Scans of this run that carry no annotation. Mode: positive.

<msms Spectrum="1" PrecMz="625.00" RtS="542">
<mz>80.9740 98.9845 201.0472 262.2174 279.0941 282.2224 289.1544 290.1586 294.1857 296.2952 315.1958 319.2253 340.3002 342.3170 383.2043 439.2304 440.2342 529.2420</mz>
<h>23 100 6 6 7 5 87 11 10 20 6 7 6 6 7 66 14 18</h>
</msms>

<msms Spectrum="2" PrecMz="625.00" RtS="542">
<mz>80.9738 84.9602 98.9844 201.0470 262.2168 279.0938 289.1544 290.1585 294.1863 296.2950 297.3000 315.1959 319.2242 437.2161 439.2303 440.2339 529.2415 597.2883</mz>
<h>25 6 100 7 7 7 93 11 6 36 6 7 7 6 61 13 18 6</h>
</msms>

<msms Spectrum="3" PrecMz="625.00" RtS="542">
<mz>80.9738 98.9844 201.0468 262.2167 279.0938 289.1545 290.1578 296.2949 297.2986 315.1956 437.2160 439.2302 440.2337 479.3513 501.3317 529.2410 563.3739 597.2896</mz>
<h>25 100 8 7 8 88 11 62 11 7 8 62 12 7 12 19 8 10</h>
</msms>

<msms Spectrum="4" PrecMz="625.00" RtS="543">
<mz>80.9739 84.9596 98.9844 201.0466 262.2174 279.0938 289.1545 290.1576 296.2951 297.2987 437.2166 439.2302 440.2345 479.3506 501.3322 529.2407 563.3746 597.2894</mz>
<h>21 8 93 10 9 11 76 9 100 20 10 70 15 11 19 20 13 14</h>
</msms>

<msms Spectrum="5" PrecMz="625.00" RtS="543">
<mz>80.9736 84.9596 98.9842 201.0469 262.2183 279.0945 289.1549 296.2956 297.2988 343.2249 437.2162 439.2321 440.2342 479.3528 501.3338 529.2434 563.3755 597.2894</mz>
<h>33 20 98 10 9 10 52 100 17 8 9 67 12 12 17 14 11 12</h>
</msms>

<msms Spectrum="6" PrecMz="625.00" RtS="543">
<mz>80.9738 84.9600 98.9842 201.0475 262.2173 279.0940 289.1541 296.2950 297.2981 343.2247 437.2152 439.2304 440.2341 479.3499 501.3323 529.2432 563.3758 597.2905</mz>
<h>10 10 42 13 12 14 31 100 19 14 11 82 16 14 21 14 14 15</h>
</msms>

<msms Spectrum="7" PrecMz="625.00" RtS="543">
<mz>98.9846 201.0468 262.2171 279.0936 289.1546 296.2385 296.2958 297.2983 319.2260 343.2243 437.2155 439.2303 440.2350 479.3510 501.3319 529.2416 563.3754 597.2890</mz>
<h>32 13 13 14 22 10 87 15 11 19 15 100 21 10 16 11 14 14</h>
</msms>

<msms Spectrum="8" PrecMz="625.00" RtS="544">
<mz>84.9607 98.9848 201.0476 262.2174 270.2219 279.0942 289.1550 296.2376 296.2953 319.2257 343.2249 357.1478 383.2046 437.2159 439.2309 440.2344 501.3320 529.2419</mz>
<h>11 20 16 12 11 14 14 12 48 10 19 10 12 14 100 20 10 10</h>
</msms>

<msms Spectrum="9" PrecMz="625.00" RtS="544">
<mz>84.9600 98.9845 201.0470 262.2174 270.2220 279.0943 289.1553 296.2369 296.2953 319.2260 343.2247 357.1481 383.2034 437.2162 439.2310 440.2338 523.2529 529.2435</mz>
<h>11 15 17 15 12 17 11 11 22 12 15 11 17 15 100 20 19 13</h>
</msms>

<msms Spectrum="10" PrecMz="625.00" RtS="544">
<mz>84.9601 98.9845 201.0471 262.2173 270.2215 279.0941 296.2381 319.2254 343.2245 357.1477 383.2047 399.1987 437.2169 439.2308 440.2341 523.2523 529.2424 607.4022</mz>
<h>11 13 17 17 12 17 12 13 13 11 26 13 16 100 20 35 18 16</h>
</msms>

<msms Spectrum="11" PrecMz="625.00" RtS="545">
<mz>84.9602 201.0469 262.2175 279.0937 319.2249 337.1799 357.1486 383.2049 384.2093 399.2000 437.2160 439.2310 440.2337 523.2512 524.2551 526.4268 529.2416 607.4016</mz>
<h>16 29 18 29 16 16 17 83 16 16 19 100 21 86 20 14 24 28</h>
</msms>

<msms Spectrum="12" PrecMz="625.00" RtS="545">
<mz>84.9602 201.0470 262.2174 271.0793 279.0939 337.1794 357.1469 383.2042 384.2079 401.1937 437.2156 439.2316 440.2351 523.2518 524.2559 526.4261 529.2418 607.4018</mz>
<h>13 16 15 13 19 14 13 100 17 15 15 87 18 81 20 13 15 23</h>
</msms>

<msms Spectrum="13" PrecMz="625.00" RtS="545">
<mz>84.9603 201.0469 262.2181 271.0797 279.0938 337.1798 357.1484 383.2043 384.2083 401.1947 405.1869 437.2152 439.2313 440.2353 523.2526 524.2562 529.2436 607.4008</mz>
<h>11 13 11 13 13 11 14 100 19 15 10 12 80 17 77 18 10 13</h>
</msms>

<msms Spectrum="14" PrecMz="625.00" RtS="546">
<mz>84.9596 201.0479 262.2170 271.0787 279.0935 337.1776 357.1473 383.2041 384.2073 401.1936 405.1860 437.2149 439.2308 440.2353 523.2518 524.2557 529.2423 605.3869</mz>
<h>10 15 12 13 15 10 15 100 19 13 9 13 95 19 87 21 9 10</h>
</msms>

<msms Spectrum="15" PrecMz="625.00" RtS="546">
<mz>84.9602 201.0471 262.2177 271.0793 279.0944 337.1793 357.1474 383.2047 384.2076 401.1942 416.2207 437.2165 439.2315 440.2355 523.2523 524.2551 529.2440 605.3868</mz>
<h>10 14 11 10 16 12 15 84 14 12 13 13 98 20 100 23 11 10</h>
</msms>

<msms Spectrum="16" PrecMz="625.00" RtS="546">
<mz>84.9601 201.0468 262.2171 279.0941 280.2023 282.2229 337.1790 357.1485 383.2041 384.2069 416.2200 437.2162 439.2317 440.2350 523.2524 524.2554 529.2441 605.3848</mz>
<h>9 15 10 14 9 9 11 14 54 9 16 11 98 19 100 24 11 9</h>
</msms>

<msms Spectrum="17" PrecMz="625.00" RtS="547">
<mz>84.9599 201.0466 262.2161 279.0940 280.2041 282.2215 337.1786 342.3176 357.1475 383.2042 416.2196 437.2181 439.2313 440.2343 523.2520 524.2554 529.2418 605.3854</mz>
<h>9 14 10 13 8 9 11 8 16 33 20 11 100 20 100 26 14 10</h>
</msms>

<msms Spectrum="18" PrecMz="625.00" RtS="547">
<mz>84.9599 201.0473 211.1127 262.2177 279.0945 337.1774 357.1484 383.2046 415.2098 416.2188 434.2563 435.2710 439.2314 440.2344 523.2523 524.2556 529.2427 605.3862</mz>
<h>9 15 11 10 14 10 17 18 15 22 9 8 100 20 86 20 16 10</h>
</msms>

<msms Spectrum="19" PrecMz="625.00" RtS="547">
<mz>84.9599 201.0471 211.1120 262.2175 279.0940 282.2221 337.1769 351.1312 357.1471 415.2093 416.2179 434.2571 439.2312 440.2346 523.2518 524.2563 529.2407 605.3877</mz>
<h>11 15 22 10 13 9 9 10 19 32 22 11 100 20 69 16 21 10</h>
</msms>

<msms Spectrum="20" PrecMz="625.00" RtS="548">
<mz>84.9596 201.0472 211.1121 262.2172 279.0941 337.1775 351.1317 357.1479 413.1946 415.2100 416.2166 434.2557 439.2312 440.2351 523.2525 524.2567 529.2430 605.3865</mz>
<h>10 15 39 10 18 10 10 19 14 50 20 10 100 22 51 12 28 9</h>
</msms>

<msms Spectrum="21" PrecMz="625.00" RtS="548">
<mz>84.9601 196.0890 201.0468 211.1123 279.0939 281.1920 337.1772 342.3159 357.1477 413.1931 415.2097 416.2143 439.2312 440.2352 456.2706 523.2522 524.2570 529.2417</mz>
<h>10 10 17 65 16 9 9 9 18 18 62 19 100 20 10 40 10 33</h>
</msms>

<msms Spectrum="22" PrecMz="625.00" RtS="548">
<mz>84.9600 196.0882 201.0473 211.1122 212.1159 279.0938 342.3154 357.1466 401.1934 413.1946 415.2099 416.2144 439.2311 440.2342 456.2695 523.2523 525.2667 529.2415</mz>
<h>11 14 16 91 13 17 14 18 11 19 68 18 100 21 14 44 10 36</h>
</msms>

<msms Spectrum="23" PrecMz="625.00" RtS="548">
<mz>196.0889 201.0476 211.1121 212.1160 279.0942 327.2141 342.3163 357.1476 413.1939 415.2099 416.2134 431.2056 439.2315 440.2348 456.2691 523.2524 525.2674 529.2424</mz>
<h>16 16 100 15 16 13 23 16 15 56 13 15 90 19 15 46 13 32</h>
</msms>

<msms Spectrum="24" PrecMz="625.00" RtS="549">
<mz>196.0889 201.0467 211.1122 212.1158 279.0934 327.2143 342.3160 357.1476 401.1943 413.1937 415.2097 431.2045 439.2311 440.2350 456.2682 523.2521 525.2673 529.2416</mz>
<h>18 12 100 15 13 18 30 15 14 11 39 18 84 18 12 46 16 28</h>
</msms>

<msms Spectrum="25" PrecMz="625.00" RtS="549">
<mz>196.0888 201.0468 211.1124 212.1157 279.0947 327.2140 342.3161 357.1477 401.1944 415.2095 431.2052 439.2314 440.2351 478.2820 523.2524 524.2563 525.2679 529.2426</mz>
<h>17 13 100 16 13 25 39 17 18 30 19 86 18 14 52 13 21 29</h>
</msms>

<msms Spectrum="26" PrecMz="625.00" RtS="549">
<mz>196.0888 201.0468 210.0878 211.1119 212.1155 279.0944 327.2146 342.3160 357.1477 401.1938 415.2102 431.2044 439.2310 440.2341 478.2827 523.2524 525.2678 529.2418</mz>
<h>20 16 17 100 14 17 33 47 20 21 21 19 92 17 23 55 29 36</h>
</msms>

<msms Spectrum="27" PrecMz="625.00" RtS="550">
<mz>196.0886 201.0466 210.0877 211.1119 279.0937 327.2143 342.3156 357.1470 401.1929 415.2089 431.2048 439.2310 440.2343 478.2817 478.7840 523.2520 525.2667 529.2410</mz>
<h>18 19 26 90 20 39 53 21 26 18 16 100 20 29 15 50 42 45</h>
</msms>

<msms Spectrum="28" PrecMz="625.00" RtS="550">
<mz>201.0467 210.0875 211.1123 279.0944 327.2144 342.3160 343.2260 357.1479 401.1941 415.2100 439.2314 440.2341 478.2834 478.7856 500.2955 523.2532 525.2687 529.2419</mz>
<h>20 33 73 21 31 49 17 22 24 21 100 19 34 16 19 40 52 58</h>
</msms>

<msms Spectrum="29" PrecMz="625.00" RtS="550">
<mz>201.0469 210.0872 211.1120 279.0943 327.2152 342.3166 357.1472 401.1939 415.2092 439.2317 440.2349 478.2834 500.2951 523.2539 525.2686 529.2419 530.2482 611.3088</mz>
<h>26 41 48 22 23 40 22 21 22 100 21 31 34 28 63 72 19 20</h>
</msms>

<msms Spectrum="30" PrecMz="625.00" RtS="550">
<mz>84.9599 201.0470 210.0865 211.1122 279.0942 342.3170 357.1475 415.2101 439.2324 440.2367 478.2828 500.2960 500.7982 523.2538 525.2687 529.2419 530.2456 611.3056</mz>
<h>21 28 50 36 26 35 24 36 100 22 27 50 26 27 83 99 24 23</h>
</msms>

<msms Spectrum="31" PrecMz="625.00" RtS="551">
<mz>201.0466 210.0867 211.1121 279.0938 337.1789 342.3163 357.1481 415.2088 439.2315 500.2957 500.7971 522.3079 523.2529 525.2684 526.2723 529.2413 530.2447 611.3026</mz>
<h>22 49 19 25 18 25 22 32 79 55 26 19 25 82 22 100 26 18</h>
</msms>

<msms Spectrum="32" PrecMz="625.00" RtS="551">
<mz>84.9599 201.0468 210.0872 276.2331 279.0941 337.1786 342.3174 415.2091 439.2327 500.2968 500.7976 522.3084 523.2529 525.2685 526.2714 529.2420 530.2460 611.3061</mz>
<h>17 21 46 15 24 16 16 24 63 42 20 26 24 72 17 100 24 19</h>
</msms>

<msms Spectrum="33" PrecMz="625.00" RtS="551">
<mz>84.9596 201.0475 210.0871 279.0943 296.2384 337.1787 415.2104 439.2325 459.3550 500.2971 522.3080 522.8104 523.2533 525.2686 526.2701 529.2421 530.2462 611.3036</mz>
<h>14 19 41 22 14 14 16 58 16 31 32 17 28 62 14 100 23 19</h>
</msms>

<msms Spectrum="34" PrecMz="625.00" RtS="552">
<mz>84.9601 201.0465 210.0872 264.2331 279.0938 319.2253 439.2315 440.2341 459.3552 500.2964 522.3085 522.8088 523.2521 525.2686 526.2725 529.2413 530.2454 611.3043</mz>
<h>14 16 37 13 17 12 63 12 17 18 40 19 32 61 14 100 24 25</h>
</msms>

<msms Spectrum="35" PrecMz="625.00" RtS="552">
<mz>201.0470 210.0866 264.2329 276.2326 279.0944 337.1792 401.1956 439.2310 440.2354 459.3555 522.3086 522.8099 523.2519 525.2675 529.2420 530.2449 544.3203 611.3051</mz>
<h>18 30 13 13 16 14 13 75 14 17 39 19 32 49 100 25 17 33</h>
</msms>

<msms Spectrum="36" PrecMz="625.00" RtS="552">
<mz>84.9601 201.0468 210.0868 279.0937 305.1523 351.1552 401.1951 439.2308 440.2337 522.3088 522.8102 523.2519 525.2687 529.2413 530.2447 544.3214 544.8235 611.3044</mz>
<h>13 18 27 17 15 16 15 90 19 34 15 34 51 100 25 24 14 41</h>
</msms>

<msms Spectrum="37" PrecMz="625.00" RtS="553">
<mz>84.9603 201.0468 210.0870 279.0934 305.1529 351.1551 401.1948 439.2309 440.2357 522.3080 523.2519 525.2678 529.2416 530.2458 544.3219 544.8227 611.3041 612.3091</mz>
<h>13 19 26 19 21 19 17 95 20 25 36 47 100 27 35 16 45 13</h>
</msms>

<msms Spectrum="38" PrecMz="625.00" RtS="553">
<mz>84.9603 201.0475 210.0865 279.0944 305.1523 351.1559 401.1952 439.2311 440.2347 522.3078 523.2519 525.2698 529.2416 530.2457 544.3210 544.8237 566.3355 611.3047</mz>
<h>13 15 26 14 21 19 13 89 19 13 37 50 100 25 32 18 14 43</h>
</msms>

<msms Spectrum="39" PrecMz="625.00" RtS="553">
<mz>201.0469 210.0868 279.0938 305.1519 351.1553 371.2397 413.1949 439.2307 440.2350 523.2524 525.2684 529.2415 530.2449 544.3209 544.8239 566.3336 611.3046 612.3074</mz>
<h>19 28 20 19 19 21 13 76 14 44 53 100 24 30 15 19 47 14</h>
</msms>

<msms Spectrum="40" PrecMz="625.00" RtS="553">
<mz>201.0476 210.0867 264.2320 276.2325 279.0948 305.1531 351.1575 371.2410 413.1943 439.2309 523.2522 525.2678 526.2742 529.2413 530.2455 544.3217 566.3339 611.3051</mz>
<h>20 29 15 15 18 16 14 52 20 59 64 57 15 100 25 22 29 52</h>
</msms>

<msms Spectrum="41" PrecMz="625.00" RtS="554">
<mz>84.9601 201.0471 210.0869 264.2329 279.0940 319.2258 371.2409 372.2460 413.1945 439.2313 523.2524 524.2559 525.2683 529.2418 530.2453 566.3350 566.8372 611.3051</mz>
<h>15 20 24 15 20 16 100 21 27 42 79 18 55 83 21 30 17 53</h>
</msms>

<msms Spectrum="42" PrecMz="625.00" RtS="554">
<mz>201.0470 210.0870 279.0944 357.1478 357.2608 371.2407 372.2449 413.1939 415.2096 439.2310 523.2519 524.2552 525.2681 529.2415 530.2457 566.3339 566.8374 611.3040</mz>
<h>12 14 14 11 14 100 20 22 14 22 59 13 32 45 11 19 11 33</h>
</msms>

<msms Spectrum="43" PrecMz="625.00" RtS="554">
<mz>201.0467 210.0879 279.0943 319.2260 357.1479 357.2615 371.2408 372.2447 413.1938 415.2100 439.2310 523.2521 524.2559 525.2675 529.2418 566.3352 588.3473 611.3045</mz>
<h>9 9 10 9 14 12 100 20 16 20 14 49 12 20 26 11 11 24</h>
</msms>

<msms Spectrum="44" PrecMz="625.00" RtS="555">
<mz>201.0475 264.2328 279.0943 319.2256 351.1301 357.1471 357.2613 371.2408 372.2458 413.1940 415.2102 439.2316 523.2520 524.2559 525.2678 529.2424 588.3486 611.3042</mz>
<h>8 7 8 7 9 20 14 100 19 14 31 15 44 11 14 18 10 18</h>
</msms>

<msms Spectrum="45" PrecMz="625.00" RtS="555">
<mz>201.0463 264.2327 279.0945 351.1304 357.1471 357.2601 371.2406 372.2444 413.1940 415.2095 416.2133 439.2310 523.2523 524.2562 525.2664 529.2413 588.3464 611.3041</mz>
<h>10 9 11 16 39 16 100 19 13 50 12 18 43 10 13 19 10 16</h>
</msms>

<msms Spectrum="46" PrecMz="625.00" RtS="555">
<mz>201.0470 279.0939 351.1309 357.1476 357.2602 358.1519 371.2410 372.2448 392.1574 401.2878 413.1944 415.2097 416.2128 439.2307 523.2524 525.2682 529.2416 611.3057</mz>
<h>12 13 35 76 20 13 100 20 15 12 13 88 19 24 47 18 28 18</h>
</msms>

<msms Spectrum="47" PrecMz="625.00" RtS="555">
<mz>201.0471 251.1435 279.0947 351.1306 357.1475 357.2601 358.1505 371.2406 372.2449 392.1571 401.2871 415.2096 416.2126 439.2314 523.2522 525.2700 529.2415 611.3063</mz>
<h>13 15 12 44 94 18 15 65 12 23 15 100 21 23 40 17 32 17</h>
</msms>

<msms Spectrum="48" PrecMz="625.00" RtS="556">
<mz>158.1541 201.0468 251.1445 279.0935 351.1308 357.1478 357.2599 358.1504 371.2408 392.1575 401.2871 415.2097 416.2137 439.2316 523.2522 525.2686 529.2414 611.3056</mz>
<h>15 13 15 14 46 100 14 16 31 23 13 92 21 17 30 13 28 14</h>
</msms>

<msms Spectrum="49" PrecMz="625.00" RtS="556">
<mz>158.1541 201.0475 279.0943 296.2381 351.1300 357.1476 358.1506 371.2402 376.1803 392.1567 401.2875 415.2095 416.2137 439.2326 523.2526 525.2678 529.2423 611.3029</mz>
<h>27 13 13 12 45 100 16 12 12 23 12 85 19 14 31 12 27 13</h>
</msms>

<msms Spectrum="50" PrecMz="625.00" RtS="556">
<mz>158.1546 201.0467 240.2327 264.2325 276.2327 279.0939 296.2372 351.1298 357.1475 358.1512 376.1802 392.1575 415.2094 416.2121 523.2524 525.2670 529.2421 611.3047</mz>
<h>41 13 12 11 10 13 13 46 100 18 12 24 75 16 34 11 24 15</h>
</msms>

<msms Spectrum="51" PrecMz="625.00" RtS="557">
<mz>158.1541 201.0470 240.2328 264.2329 276.2329 279.0942 296.2375 313.2354 351.1304 357.1474 358.1508 376.1807 392.1568 415.2094 416.2122 523.2524 529.2430 611.3040</mz>
<h>46 14 13 11 12 14 12 19 49 100 16 12 21 66 14 39 20 14</h>
</msms>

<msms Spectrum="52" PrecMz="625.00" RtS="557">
<mz>158.1543 201.0471 240.2330 279.0939 296.2372 313.2359 351.1306 357.1475 358.1515 358.3663 376.1803 392.1571 401.2871 415.2094 416.2133 523.2523 529.2417 611.3053</mz>
<h>49 13 14 14 12 37 46 100 17 12 13 22 12 54 12 48 17 15</h>
</msms>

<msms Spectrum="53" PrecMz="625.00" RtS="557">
<mz>158.1541 201.0471 264.2327 276.2328 279.0948 296.2372 313.2355 351.1304 357.1476 358.1514 358.3677 392.1573 401.2874 415.2098 415.2673 523.2523 529.2424 611.3052</mz>
<h>38 15 13 12 15 12 54 48 100 17 51 20 17 48 23 50 15 15</h>
</msms>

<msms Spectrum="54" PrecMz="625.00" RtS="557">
<mz>158.1542 201.0476 264.2335 276.2330 279.0946 313.2355 351.1309 357.1474 358.1506 358.3677 359.3714 392.1571 401.2878 415.2100 415.2665 523.2523 529.2420 611.3040</mz>
<h>21 11 10 10 11 53 34 74 12 100 22 16 21 30 35 38 11 10</h>
</msms>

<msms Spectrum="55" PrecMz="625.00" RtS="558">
<mz>158.1546 276.2331 313.2356 340.3577 351.1311 357.1478 358.1514 358.3686 359.3720 392.1576 401.2875 415.2093 415.2671 416.2715 445.3145 457.2211 523.2531 611.3047</mz>
<h>6 6 31 6 20 39 6 100 23 8 15 15 32 7 6 7 21 6</h>
</msms>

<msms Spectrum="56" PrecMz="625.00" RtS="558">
<mz>201.0471 264.2327 313.2351 340.3576 351.1309 357.1477 358.1515 358.3681 359.3719 392.1577 401.2876 415.2090 415.2667 416.2703 445.3139 457.2202 523.2518 611.3044</mz>
<h>5 5 20 6 15 29 5 100 23 5 13 10 34 7 6 7 15 5</h>
</msms>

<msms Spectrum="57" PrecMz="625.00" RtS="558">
<mz>201.0477 264.2335 313.2360 340.3581 351.1306 357.1474 358.1512 358.3684 359.3721 392.1580 401.2876 415.2092 415.2671 416.2707 445.3138 457.2210 523.2523 611.3046</mz>
<h>4 5 16 6 14 28 4 100 22 5 15 10 39 8 7 10 16 5</h>
</msms>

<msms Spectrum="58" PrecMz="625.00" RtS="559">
<mz>235.1694 262.1449 313.2361 340.3582 351.1309 357.1476 358.3683 359.3723 392.1574 401.2877 415.2094 415.2671 416.2705 423.2524 445.3130 457.2210 523.2522 611.3051</mz>
<h>12 10 14 6 17 36 100 23 6 20 12 47 9 6 9 14 19 7</h>
</msms>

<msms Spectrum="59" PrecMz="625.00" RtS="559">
<mz>179.1065 235.1697 262.1447 277.1802 313.2354 351.1302 357.1473 358.3679 359.3716 401.2870 415.2086 415.2667 416.2700 423.2524 445.3143 457.2205 523.2521 611.3030</mz>
<h>11 36 29 11 13 27 55 100 22 28 16 58 11 10 12 22 26 11</h>
</msms>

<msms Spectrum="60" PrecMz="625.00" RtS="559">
<mz>179.1068 235.1700 246.1131 262.1447 277.1803 313.2357 351.1307 357.1476 358.3681 359.3716 401.2874 415.2089 415.2671 423.2542 445.3129 457.2202 523.2525 611.3047</mz>
<h>31 100 16 77 26 18 44 89 94 19 39 23 63 17 18 32 35 21</h>
</msms>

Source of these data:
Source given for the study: cover crops
This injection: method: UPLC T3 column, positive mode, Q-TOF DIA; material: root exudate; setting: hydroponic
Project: CoverCrop RootExudates LCMS/MS DIA
Tags: cover crops, root exudates
